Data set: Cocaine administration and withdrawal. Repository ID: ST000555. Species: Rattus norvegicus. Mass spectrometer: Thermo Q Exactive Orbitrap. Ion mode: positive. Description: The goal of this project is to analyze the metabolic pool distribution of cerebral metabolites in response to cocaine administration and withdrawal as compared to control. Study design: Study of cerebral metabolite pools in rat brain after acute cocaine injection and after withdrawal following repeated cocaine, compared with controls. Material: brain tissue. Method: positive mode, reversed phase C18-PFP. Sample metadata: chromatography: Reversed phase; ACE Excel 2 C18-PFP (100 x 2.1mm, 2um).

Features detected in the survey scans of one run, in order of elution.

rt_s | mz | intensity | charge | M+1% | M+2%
39 | 862.7 | 5.5e4 | 1 | 85 | -
39 | 283.1 | 5.5e4 | - | - | -
39 | 939.2 | 5.5e4 | - | - | -
39 | 984.8 | 5.5e4 | 1 | 89 | -
39 | 649.0 | 5.4e4 | 1 | 62 | -
39 | 762.4 | 5.2e4 | - | - | -
39 | 742.4 | 5.2e4 | - | - | -
39 | 816.2 | 5.1e4 | - | - | -
39 | 793.1 | 5.1e4 | - | - | -
39 | 622.7 | 4.9e4 | - | - | -
39 | 690.9 | 4.8e4 | 1 | 71 | -
39 | 866.6 | 4.8e4 | 1 | 57 | -
39 | 822.6 | 4.7e4 | - | - | -
39 | 760.0 | 4.7e4 | - | - | -
39 | 837.2 | 4.7e4 | - | - | -
39 | 874.2 | 4.5e4 | 1 | 82 | -
39 | 550.3 | 4.5e4 | - | - | -
39 | 601.9 | 4.5e4 | - | - | -
39 | 947.3 | 4.5e4 | - | - | -
39 | 898.5 | 4.5e4 | - | - | -
39 | 743.8 | 4.5e4 | - | - | -
39 | 657.9 | 4.4e4 | - | - | -
39 | 664.9 | 4.2e4 | - | - | -
39 | 939.9 | 4.2e4 | - | - | -
39 | 638.5 | 4.1e4 | - | - | -
39 | 921.4 | 3.9e4 | - | - | -
39 | 659.1 | 3.9e4 | - | - | -
39 | 744.7 | 3.9e4 | - | - | -
39 | 497.9 | 3.8e4 | - | - | -
39 | 767.3 | 3.7e4 | - | - | -
39 | 733.8 | 3.7e4 | - | - | -
39 | 704.4 | 3.7e4 | - | - | -
39 | 507.8 | 3.3e4 | - | - | -
39 | 670.3 | 3.3e4 | - | - | -
39 | 731.1 | 3.1e4 | - | - | -
39 | 729.9 | 3.0e4 | - | - | -
39 | 851.8 | 3.0e4 | - | - | -
39 | 618.8 | 2.8e4 | - | - | -
39 | 189.2 | 1.3e5 | - | - | -
39 | 231.0 | 1.1e5 | - | - | -
39 | 971.8 | 9.0e4 | 1 | 47 | -
39 | 287.9 | 8.6e4 | - | - | -
39 | 465.8 | 8.4e4 | - | - | -
39 | 539.7 | 8.2e4 | - | - | -
39 | 839.4 | 8.2e4 | - | - | -
39 | 957.4 | 8.0e4 | 1 | 64 | -
39 | 965.4 | 7.6e4 | - | - | -
39 | 696.8 | 7.2e4 | - | - | -
39 | 770.8 | 6.7e4 | - | - | -
39 | 772.8 | 6.7e4 | - | - | -
39 | 491.7 | 6.6e4 | - | - | -
39 | 412.9 | 6.6e4 | - | - | -
39 | 544.7 | 6.5e4 | - | - | -
39 | 805.5 | 6.4e4 | - | - | -
39 | 909.8 | 6.1e4 | 1 | 67 | -
39 | 852.8 | 5.9e4 | - | - | -
39 | 756.5 | 5.9e4 | 1 | 46 | -
39 | 825.1 | 5.9e4 | - | - | -
39 | 912.9 | 5.8e4 | - | - | -
39 | 899.7 | 5.5e4 | - | - | -
39 | 959.8 | 5.4e4 | - | - | -
39 | 836.3 | 5.3e4 | - | - | -
39 | 328.8 | 5.3e4 | - | - | -
39 | 883.7 | 5.2e4 | - | - | -
39 | 827.6 | 5.1e4 | 1 | 57 | -
39 | 570.0 | 5.1e4 | - | - | -
39 | 768.8 | 4.9e4 | - | - | -
39 | 979.0 | 4.8e4 | - | - | -
39 | 909.0 | 4.8e4 | - | - | -
39 | 897.9 | 4.8e4 | - | - | -
39 | 627.7 | 4.8e4 | - | - | -
39 | 952.7 | 4.8e4 | - | - | -
39 | 656.9 | 4.7e4 | - | - | -
39 | 581.7 | 4.7e4 | - | - | -
39 | 811.0 | 4.5e4 | - | - | -
39 | 613.8 | 4.2e4 | - | - | -
39 | 740.9 | 4.2e4 | - | - | -
39 | 701.6 | 3.7e4 | - | - | -
39 | 792.3 | 3.5e4 | - | - | -
39 | 993.9 | 3.4e4 | - | - | -
39 | 566.3 | 2.9e4 | - | - | -
40 | 143.2 | 1.3e5 | - | - | -
40 | 292.3 | 1.0e5 | - | - | -
40 | 108.1 | 7.6e4 | - | - | -
40 | 340.9 | 6.7e4 | - | - | -
40 | 245.1 | 5.7e4 | - | - | -
40 | 606.7 | 4.8e4 | - | - | -
40 | 431.0 | 4.7e4 | - | - | -
40 | 894.9 | 3.5e4 | - | - | -
40 | 130.2 | 1.2e5 | - | - | -
40 | 333.0 | 7.6e4 | - | - | -
40 | 362.8 | 5.5e4 | - | - | -
40 | 122.2 | 4.3e4 | - | - | -
40 | 84.2 | 4.1e4 | - | - | -
40 | 289.0 | 3.1e4 | - | - | -
40 | 306.2 | 9.8e4 | - | - | -
40 | 270.0 | 8.5e4 | - | - | -
40 | 272.9 | 5.6e4 | - | - | -
40 | 276.3 | 5.2e4 | - | - | -
40 | 313.0 | 4.5e4 | - | - | -
